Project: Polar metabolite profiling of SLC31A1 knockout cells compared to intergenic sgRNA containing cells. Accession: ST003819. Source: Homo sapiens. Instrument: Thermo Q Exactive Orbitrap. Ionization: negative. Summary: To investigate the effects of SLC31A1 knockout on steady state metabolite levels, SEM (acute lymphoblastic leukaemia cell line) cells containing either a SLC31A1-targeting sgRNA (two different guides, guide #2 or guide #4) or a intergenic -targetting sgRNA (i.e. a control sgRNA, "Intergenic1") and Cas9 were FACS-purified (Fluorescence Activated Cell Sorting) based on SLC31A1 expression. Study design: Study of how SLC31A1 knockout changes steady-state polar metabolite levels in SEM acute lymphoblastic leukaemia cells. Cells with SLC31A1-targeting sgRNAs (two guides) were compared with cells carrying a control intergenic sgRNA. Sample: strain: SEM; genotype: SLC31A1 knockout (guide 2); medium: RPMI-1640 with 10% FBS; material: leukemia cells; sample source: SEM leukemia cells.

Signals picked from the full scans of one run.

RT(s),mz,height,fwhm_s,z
121,279.000,1.1e5,5,-
121,117.034,9.9e4,6,-
121,199.098,8.6e4,9,-
122,329.176,4.7e5,10,1
122,323.035,2.2e5,7,-
122,747.041,2.2e5,7,-
122,153.992,1.4e5,15,-
123,344.027,3.8e5,8,-
123,282.021,2.9e5,8,-
123,361.166,2.7e5,10,-
123,318.968,1.9e5,10,-
123,472.979,1.3e5,9,-
124,182.038,4.9e5,9,-
124,184.035,2.1e5,8,-
124,471.069,1.8e5,13,-
124,463.064,1.6e5,15,-
124,141.092,1.5e5,10,-
124,768.036,1.5e5,7,-
124,238.108,1.4e5,16,-
124,184.020,1.3e5,6,-
124,181.124,1.2e5,12,-
124,185.118,1.0e5,19,-
124,291.181,9.3e4,7,-
125,168.984,6.9e5,13,-
125,214.018,5.6e5,7,-
125,375.145,2.7e5,14,-
125,682.016,2.4e5,7,-
125,331.192,2.2e5,23,-
125,465.019,1.9e5,10,-
125,170.986,1.3e5,5,-
125,559.972,1.3e5,9,-
125,156.004,1.3e5,7,-
125,235.121,1.1e5,20,-
125,337.021,1.0e5,6,-
126,197.996,1.1e6,8,1
126,393.981,1.0e6,9,1
126,448.307,2.7e5,12,1
126,881.063,2.2e5,7,1
126,177.056,2.2e5,8,-
126,172.958,1.7e5,9,-
126,224.039,1.7e5,8,-
126,209.009,1.6e5,10,-
126,275.165,1.5e5,7,-
126,349.991,1.4e5,10,-
126,817.989,1.2e5,6,-
126,154.947,1.1e5,9,-
126,489.025,1.1e5,7,-
126,195.030,9.0e4,13,-
128,250.054,6.0e5,7,1
128,116.928,3.8e5,22,-
128,194.906,3.1e5,13,-
128,596.962,2.6e5,12,1
128,289.932,2.2e5,7,-
128,187.007,1.8e5,6,-
128,136.040,1.5e5,28,-
128,242.022,1.1e5,7,-
128,165.092,9.0e4,14,-
128,346.050,9.0e4,5,-
129,413.064,5.6e5,8,1
129,335.041,4.0e5,6,1
129,366.063,2.3e5,9,-
129,736.061,1.9e5,5,-
129,213.023,1.5e5,6,-
129,523.990,8.7e4,7,-
129,369.074,8.5e4,6,-
130,208.007,6.0e5,7,-
130,517.988,3.0e5,13,1
130,178.010,2.3e5,6,-
130,184.017,2.2e5,7,-
130,197.009,1.5e5,9,-
130,199.982,1.4e5,25,-
130,322.073,1.3e5,10,-
130,521.993,1.2e5,13,-
130,551.939,1.1e5,9,-
130,126.905,9.0e4,16,-
131,295.898,5.5e5,8,-
131,312.055,4.3e5,9,-
131,297.062,2.9e5,7,-
131,536.043,2.3e5,6,-
131,681.047,2.3e5,7,-
131,297.895,1.6e5,7,-
131,268.065,1.6e5,6,-
131,159.103,1.5e5,16,-
131,258.921,1.3e5,14,-
131,71.890,1.2e5,5,-
131,168.050,9.0e4,19,-
132,228.160,3.4e5,8,-
132,577.027,2.5e5,7,-
132,145.087,2.3e5,6,-
132,475.986,2.3e5,6,-
132,150.019,1.3e5,17,-
132,873.676,1.2e5,14,-
132,343.213,1.2e5,16,-
133,171.103,6.2e5,16,1
133,449.048,2.7e5,9,-
133,175.098,1.7e5,5,-
133,285.126,1.5e5,7,-
133,291.160,1.4e5,9,-
134,122.002,6.4e5,8,-
134,207.012,2.2e5,6,-
134,133.017,2.2e5,8,-
134,222.970,2.1e5,6,-
134,318.986,2.0e5,9,-
134,149.024,1.9e5,7,-
134,377.012,1.9e5,8,-
134,509.115,1.5e5,5,-
134,150.997,1.4e5,16,-
134,254.698,1.2e5,5,-
134,138.002,1.1e5,19,-
134,351.218,1.1e5,8,-
134,166.051,1.1e5,26,-
134,156.013,1.0e5,15,-
134,165.988,8.4e4,6,-
136,129.056,1.4e6,15,-
136,561.970,6.7e5,13,1
136,529.996,4.8e5,7,1
136,93.034,4.6e5,10,-
136,106.041,4.0e5,9,-
136,139.023,3.0e5,12,-
136,109.041,2.8e5,8,-
136,183.103,2.4e5,6,-
136,443.038,2.1e5,8,-
136,163.062,2.0e5,7,-
136,148.944,2.0e5,6,-
136,157.087,1.9e5,22,-
136,295.046,1.9e5,15,-
136,96.977,1.8e5,36,-
136,136.052,1.4e5,13,-
136,148.052,1.4e5,14,-
136,154.087,1.3e5,13,-
136,81.046,1.2e5,17,-
136,545.973,1.1e5,10,-
136,178.966,1.1e5,7,-
136,98.025,9.0e4,20,-
136,167.058,8.5e4,21,-
137,107.036,7.6e5,7,-
137,121.052,4.1e5,6,-
137,122.036,2.9e5,6,-
137,132.057,2.7e5,13,-
137,145.052,2.2e5,5,-
137,171.067,2.1e5,8,-
137,118.041,2.1e5,9,-
137,133.052,2.1e5,8,-
137,175.062,1.9e5,6,-
137,101.061,1.7e5,34,-
137,421.017,1.6e5,5,-
137,399.051,1.6e5,6,-
137,120.057,1.0e5,13,-
137,118.998,9.0e4,24,-
138,197.012,5.8e5,13,-
138,140.035,1.7e5,8,-
138,383.057,1.1e5,8,-
138,91.030,9.2e4,21,-
139,126.996,1.2e6,13,-
139,143.980,7.1e5,14,-
139,194.906,2.5e5,40,-
139,423.965,1.6e5,9,-
139,362.993,1.2e5,42,-
139,154.015,8.6e4,27,-
140,128.993,4.1e5,12,-
140,222.970,3.1e5,7,-
140,96.977,1.4e5,8,-
141,122.002,6.6e5,6,-
141,133.017,2.6e5,5,-
141,336.996,1.5e5,14,-
141,169.087,1.1e5,30,-
141,219.969,9.1e4,7,-
143,135.056,6.4e5,19,-
143,222.993,2.9e5,9,-
143,313.057,1.8e5,16,-
143,147.030,1.5e5,30,-
143,125.978,1.4e5,12,-
143,99.009,8.8e4,32,-
144,178.981,4.4e5,21,-
144,367.031,3.1e5,15,-
144,152.035,2.9e5,15,-
144,151.001,2.8e5,21,-
144,142.986,1.5e5,13,-
144,446.930,1.4e5,13,-
144,171.996,1.3e5,20,-
144,127.999,1.1e5,10,-
144,146.025,1.0e5,17,-
144,81.976,1.0e5,9,-
144,149.036,1.0e5,8,-
145,148.986,2.7e5,36,-
145,364.991,2.7e5,63,-
145,232.024,1.7e5,14,-
145,101.024,1.1e5,38,-
146,165.988,1.8e5,14,-
146,134.047,1.7e5,7,-
146,185.987,1.5e5,22,-
146,179.060,1.3e5,7,-
146,169.014,1.1e5,13,-
147,148.988,6.9e5,22,-
147,151.040,5.4e5,12,-
147,172.991,4.0e5,8,-
147,125.061,1.1e5,13,-
147,90.022,1.1e5,26,-
148,136.017,2.6e5,14,-
148,189.019,1.4e5,15,-
148,121.998,1.3e5,16,-
150,135.030,9.9e5,119,-
150,149.994,6.1e5,20,-
150,179.057,5.4e5,7,-
150,222.970,4.8e5,23,-
150,116.907,3.4e5,9,-
150,96.977,1.9e5,13,-
150,195.066,1.5e5,10,-
150,223.073,1.5e5,27,-
150,212.002,1.5e5,8,-
150,120.901,1.3e5,6,-
150,121.997,8.8e4,17,-
151,178.928,5.8e5,21,-
151,118.904,3.1e5,10,-
152,178.984,1.2e6,16,-
152,149.000,1.0e6,96,-
152,91.022,5.1e5,14,-
152,179.005,2.9e5,37,-
152,164.996,2.1e5,21,-
152,178.976,1.9e5,19,-
152,137.024,1.7e5,20,-
152,81.988,1.1e5,8,-
153,200.998,1.5e5,16,-
153,199.982,1.4e5,26,-
153,161.009,1.1e5,9,-
153,165.045,1.1e5,22,-
153,730.901,9.5e4,20,-
154,148.989,6.4e5,14,-
154,446.945,3.2e5,16,-
154,398.970,3.1e5,19,-
154,132.987,2.8e5,81,-
154,94.006,2.2e5,79,-
154,272.883,1.5e5,22,-
154,138.002,9.0e4,8,-
155,149.001,7.0e5,6,-
155,148.947,2.7e5,12,-
155,101.024,1.3e5,34,-
155,150.993,1.0e5,12,-
155,108.995,8.4e4,12,-
157,549.969,3.0e5,10,-
157,396.948,1.6e5,19,-
157,400.966,1.5e5,12,-
157,84.009,1.2e5,40,-
158,239.020,3.9e5,12,-
158,151.001,3.2e5,12,-
158,165.988,2.7e5,7,-
158,389.986,1.3e5,13,-
159,192.998,3.0e5,8,-
159,179.018,2.1e5,23,-
159,299.041,2.0e5,13,-
159,178.967,1.7e5,15,-
159,121.012,1.4e5,30,-
159,119.025,1.2e5,28,-
160,83.014,3.2e5,8,-
160,139.007,2.3e5,21,-
160,222.014,2.2e5,68,-
160,149.014,1.2e5,16,-
160,137.982,1.2e5,8,-
161,164.982,2.2e5,7,-
161,335.041,2.0e5,12,-
161,154.981,1.6e5,12,-
161,74.003,1.4e5,22,-
161,287.970,1.2e5,7,-
162,448.979,4.7e5,10,-
162,149.042,4.3e5,52,-
162,192.067,2.2e5,13,-
162,227.201,1.8e5,10,-
162,81.976,1.8e5,20,-
162,197.009,1.5e5,8,-
164,179.992,1.3e6,99,-
164,163.985,4.1e5,83,-
164,178.925,2.6e5,20,-
164,165.988,2.5e5,7,-
164,204.124,2.4e5,9,-
164,179.007,2.0e5,20,-
164,221.946,1.8e5,10,-
165,241.035,1.2e6,15,1
165,128.009,5.6e5,13,-
165,148.945,4.7e5,37,-
165,305.030,3.9e5,10,-
165,164.996,2.6e5,28,-
165,96.977,2.3e5,8,-
165,164.932,1.2e5,23,-
166,222.993,4.5e5,9,-
166,194.046,2.7e5,10,-
166,147.986,2.7e5,48,-
166,126.905,2.3e5,10,-
166,435.033,2.1e5,21,-
166,121.998,1.7e5,10,-
166,85.029,1.4e5,45,-
166,121.034,8.7e4,15,-
167,135.002,7.9e5,94,-
167,192.936,1.5e5,77,-
167,109.041,1.5e5,8,-
167,792.546,1.3e5,15,-
167,93.022,1.2e5,24,-
167,276.914,1.2e5,29,-
167,90.035,1.2e5,16,-
167,117.022,1.1e5,15,-
168,122.002,1.2e6,33,-
168,148.023,9.0e5,92,-
168,549.950,3.9e5,21,1
168,434.070,3.6e5,56,-
168,115.040,1.9e5,36,-
168,217.035,1.3e5,10,-
169,178.999,1.2e6,82,-
169,148.999,7.7e5,56,-
169,469.956,5.5e5,58,-
169,446.997,5.2e5,69,-
169,170.991,2.8e5,35,-
169,165.988,2.6e5,10,-
169,470.948,2.4e5,51,-
169,447.012,2.2e5,30,-
169,222.892,2.2e5,37,-
169,178.968,1.8e5,26,-
169,146.007,1.1e5,6,-
171,211.025,9.7e5,13,-
171,149.024,7.6e5,13,-
171,138.990,3.4e5,65,-
171,150.998,3.2e5,57,-
171,148.040,3.2e5,10,-
171,259.046,2.2e5,8,-
171,518.932,1.4e5,16,-
171,122.991,1.3e5,20,-
172,714.928,4.6e5,40,-
172,133.017,4.4e5,40,-
172,101.061,4.0e5,17,-
172,323.909,2.5e5,40,-
172,522.853,1.9e5,36,-
172,96.977,1.6e5,19,-
173,122.995,7.5e5,80,-
173,435.014,5.1e5,8,-
173,325.057,1.9e5,9,-
173,111.745,1.8e5,69,-
173,186.031,1.6e5,8,-
173,90.022,1.6e5,35,-
173,225.040,1.3e5,12,-
174,121.983,6.9e5,61,-
174,222.970,6.0e5,38,-
174,179.003,5.8e5,88,-
174,130.017,4.6e5,97,-
174,500.920,3.4e5,52,-
174,129.019,1.9e5,93,-
174,446.719,1.6e5,40,-
174,95.991,1.5e5,34,-
174,227.201,1.3e5,6,-
175,449.969,1.3e6,77,1
175,322.907,1.3e6,74,-
175,139.994,3.4e5,28,-
175,742.955,3.4e5,20,-
175,222.895,1.9e5,38,-
175,89.027,1.7e5,38,-
175,129.092,1.7e5,15,-
175,143.071,1.5e5,49,-
175,99.008,1.4e5,12,-
176,124.994,1.4e6,55,-
176,195.030,4.7e5,13,-
176,123.008,3.5e5,41,-
176,209.009,2.3e5,12,-
176,281.248,1.6e5,16,-
178,407.002,9.6e5,19,1
178,223.980,5.9e5,76,-
178,180.999,4.9e5,47,-
178,165.019,4.7e5,40,-
178,492.876,4.3e5,60,-
178,169.098,2.7e5,81,-
178,106.041,2.2e5,34,-
178,348.978,2.0e5,14,-
178,397.947,2.0e5,21,-
178,346.981,1.7e5,9,-
178,148.983,1.7e5,10,-
178,185.112,1.6e5,22,-
178,80.980,1.1e5,8,-
179,122.002,1.1e6,7,-
179,197.009,2.9e5,13,-
179,121.041,1.8e5,17,-
179,447.228,1.5e5,23,-
179,743.958,1.5e5,17,-
179,94.982,1.3e5,34,-
179,192.938,1.3e5,13,-
180,524.948,2.6e5,56,-
180,165.988,2.0e5,6,-
180,87.045,1.4e5,29,-
180,91.030,1.2e5,10,-
180,120.964,8.9e4,17,-
181,190.054,5.8e5,10,-
181,178.051,2.7e5,15,-
181,96.977,1.8e5,16,-
181,430.924,1.7e5,21,-
181,150.993,1.4e5,19,-
182,121.012,1.4e5,10,-
182,169.933,1.2e5,10,-
183,192.067,1.5e5,12,-
185,121.029,1.2e6,16,-
185,148.988,9.2e5,22,-
185,170.001,4.9e5,7,-
185,137.036,3.3e5,56,-
185,484.927,3.2e5,56,-
185,322.980,2.0e5,19,-
185,447.220,1.8e5,44,-
